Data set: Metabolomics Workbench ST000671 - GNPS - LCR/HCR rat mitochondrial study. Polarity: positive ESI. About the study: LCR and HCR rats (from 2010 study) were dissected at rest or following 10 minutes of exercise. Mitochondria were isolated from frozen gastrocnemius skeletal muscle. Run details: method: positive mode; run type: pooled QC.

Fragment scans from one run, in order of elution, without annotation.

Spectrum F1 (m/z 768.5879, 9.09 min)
88.111 (9%);
102.129 (9%);
184.074 (37%);
686.648 (8%);
768.586 (100%)

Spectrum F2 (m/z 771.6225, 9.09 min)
59.060 (11%);
59.065 (58%);
689.579 (98%);
711.567 (100%)

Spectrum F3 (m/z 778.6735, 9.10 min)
100.112 (5%);
102.126 (10%);
164.986 (5%);
193.010 (5%);
221.048 (4%);
221.054 (7%);
369.348 (2%);
461.297 (3%);
473.317 (16%);
473.338 (16%);
725.605 (3%);
725.629 (11%);
743.624 (100%);
761.618 (33%)

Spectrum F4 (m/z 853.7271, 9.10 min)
88.118 (63%);
184.077 (94%);
259.201 (36%);
575.502 (36%);
577.510 (98%);
597.489 (100%);
599.524 (36%);
793.567 (42%)

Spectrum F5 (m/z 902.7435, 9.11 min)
59.067 (1%);
184.070 (3%);
275.207 (3%);
293.207 (1%);
575.495 (4%);
577.490 (2%);
577.505 (1%);
577.535 (3%);
603.470 (1%);
605.477 (3%);
611.478 (4%);
629.479 (6%);
629.510 (1%);
771.622 (3%);
771.639 (1%);
815.704 (1%);
842.522 (2%);
843.622 (9%);
849.680 (1%);
867.709 (4%);
867.734 (9%);
867.758 (11%);
885.733 (7%);
902.745 (100%)

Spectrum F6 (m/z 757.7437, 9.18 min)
55.058 (1%);
83.085 (2%);
100.113 (20%);
184.075 (2%);
337.242 (12%);
338.242 (5%);
338.255 (1%);
397.293 (1%);
398.313 (3%);
483.364 (1%);
637.532 (1%);
696.592 (1%);
697.589 (19%);
757.745 (100%)

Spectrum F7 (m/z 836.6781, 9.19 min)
184.074 (55%);
186.079 (3%);
491.400 (9%);
515.413 (14%);
523.468 (90%);
537.456 (83%);
549.476 (20%);
563.463 (100%);
565.472 (25%);
577.525 (38%);
591.495 (35%);
597.496 (21%);
651.557 (24%);
681.622 (17%);
776.574 (18%);
777.611 (24%);
819.658 (36%);
819.697 (65%)

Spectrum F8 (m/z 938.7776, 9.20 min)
267.207 (2%);
285.224 (3%);
339.295 (1%);
575.503 (6%);
577.506 (4%);
577.526 (6%);
601.518 (20%);
602.517 (1%);
603.539 (7%);
617.514 (4%);
621.490 (7%);
623.488 (3%);
625.521 (6%);
639.487 (2%);
647.495 (4%);
665.500 (3%);
885.759 (3%);
903.739 (49%);
920.755 (3%);
920.783 (1%);
921.720 (4%);
921.754 (4%);
921.787 (2%);
938.770 (100%)

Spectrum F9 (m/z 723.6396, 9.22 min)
59.063 (8%);
369.355 (2%);
371.361 (4%);
663.442 (15%);
706.503 (9%);
723.637 (100%)

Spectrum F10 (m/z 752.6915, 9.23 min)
88.076 (3%);
88.113 (14%);
523.481 (1%);
752.689 (100%)

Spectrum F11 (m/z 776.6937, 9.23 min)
88.084 (2%);
88.114 (16%);
184.067 (3%);
184.075 (1%);
577.496 (5%);
577.525 (11%);
591.373 (5%);
759.643 (13%);
776.688 (100%)

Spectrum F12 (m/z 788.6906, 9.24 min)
100.112 (7%);
125.005 (1%);
184.073 (18%);
185.075 (3%);
186.080 (1%);
369.361 (2%);
491.422 (1%);
599.492 (2%);
687.573 (3%);
770.653 (8%);
788.684 (100%)

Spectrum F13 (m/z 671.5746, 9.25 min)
121.100 (2%);
147.118 (2%);
161.135 (8%);
285.233 (2%);
287.281 (3%);
303.232 (14%);
313.291 (3%);
367.345 (8%);
369.351 (70%);
671.584 (100%)

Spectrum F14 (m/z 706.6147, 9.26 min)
133.103 (4%);
161.139 (2%);
233.228 (11%);
367.332 (25%);
369.353 (100%);
671.587 (47%);
688.600 (6%);
706.609 (19%)

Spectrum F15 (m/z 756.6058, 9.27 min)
100.118 (2%);
184.064 (3%);
184.080 (2%);
337.243 (28%);
397.306 (6%);
416.307 (1%);
696.567 (22%);
696.599 (17%);
756.609 (100%)

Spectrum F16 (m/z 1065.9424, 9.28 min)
149.028 (6%);
184.078 (2%);
391.286 (33%);
640.635 (100%)

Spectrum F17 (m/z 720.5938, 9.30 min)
147.116 (4%);
175.148 (2%);
215.184 (4%);
233.223 (3%);
243.211 (2%);
259.238 (3%);
261.252 (2%);
335.221 (6%);
369.352 (100%);
579.526 (19%);
579.549 (10%);
667.532 (3%);
703.541 (3%);
703.560 (8%);
720.584 (80%)

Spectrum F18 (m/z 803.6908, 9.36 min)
184.073 (2%);
301.140 (3%);
413.267 (100%);
597.499 (3%);
743.465 (5%);
803.687 (19%)

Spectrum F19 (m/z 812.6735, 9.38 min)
184.074 (24%);
185.072 (1%);
197.088 (1%);
263.235 (2%);
467.411 (10%);
491.407 (5%);
513.387 (2%);
547.495 (5%);
625.531 (5%);
795.649 (3%);
812.667 (100%)

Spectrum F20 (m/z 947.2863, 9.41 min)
100.110 (11%);
102.127 (12%);
947.277 (100%)

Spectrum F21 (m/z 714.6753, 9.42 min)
109.102 (2%);
184.179 (4%);
345.240 (12%);
346.234 (8%);
439.384 (26%);
440.381 (56%);
441.387 (54%);
467.419 (19%);
468.417 (50%);
469.418 (55%);
495.444 (36%);
496.448 (83%);
497.451 (100%);
524.476 (33%);
525.487 (30%)

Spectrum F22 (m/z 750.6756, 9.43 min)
88.113 (20%);
451.376 (1%);
453.393 (2%);
477.385 (1%);
479.411 (1%);
491.420 (1%);
549.497 (1%);
561.481 (1%);
563.505 (1%);
575.503 (1%);
589.518 (1%);
748.312 (1%);
750.676 (100%)

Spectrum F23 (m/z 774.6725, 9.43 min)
88.114 (13%);
184.075 (7%);
756.544 (6%);
774.676 (100%)

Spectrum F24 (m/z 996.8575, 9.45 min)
100.115 (3%);
184.074 (5%);
603.545 (2%);
671.491 (1%);
897.767 (2%);
936.680 (1%);
978.835 (1%);
979.593 (2%);
996.859 (100%)

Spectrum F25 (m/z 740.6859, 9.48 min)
102.128 (4%);
265.250 (5%);
350.352 (3%);
439.382 (29%);
440.381 (49%);
440.401 (21%);
441.384 (38%);
465.385 (10%);
466.399 (24%);
467.402 (30%);
468.407 (16%);
469.414 (18%);
493.431 (8%);
494.426 (18%);
495.432 (31%);
496.451 (6%);
497.448 (13%);
521.459 (17%);
522.462 (71%);
523.463 (100%);
549.500 (4%);
550.481 (9%);
550.496 (7%);
551.480 (11%);
551.499 (21%);
578.522 (3%);
579.525 (20%);
723.485 (3%)

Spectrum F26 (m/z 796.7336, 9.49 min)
88.114 (5%);
102.130 (12%);
184.076 (29%);
197.080 (37%);
198.080 (17%);
745.510 (44%);
796.737 (100%)

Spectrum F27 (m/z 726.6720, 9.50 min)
88.113 (17%);
453.389 (9%);
467.385 (8%);
467.423 (15%);
481.420 (13%);
509.452 (39%);
726.674 (100%)

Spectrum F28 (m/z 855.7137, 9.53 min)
59.062 (2%);
184.065 (2%);
599.491 (4%);
770.635 (49%);
795.644 (2%);
796.623 (3%);
855.712 (100%)

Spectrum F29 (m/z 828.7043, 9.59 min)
184.071 (1%);
509.467 (3%);
529.443 (15%);
531.447 (22%);
533.456 (16%);
533.476 (3%);
547.467 (15%);
557.446 (9%);
573.490 (7%);
585.502 (5%);
597.485 (12%);
611.512 (5%);
769.495 (4%);
828.701 (100%)

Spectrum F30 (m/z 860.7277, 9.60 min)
88.077 (15%);
88.114 (78%);
184.071 (10%);
547.459 (9%);
547.479 (41%);
549.487 (62%);
561.333 (17%);
573.480 (35%);
575.511 (35%);
601.502 (27%);
601.529 (100%);
603.554 (31%);
615.480 (5%);
800.441 (31%);
843.683 (16%);
843.716 (26%)
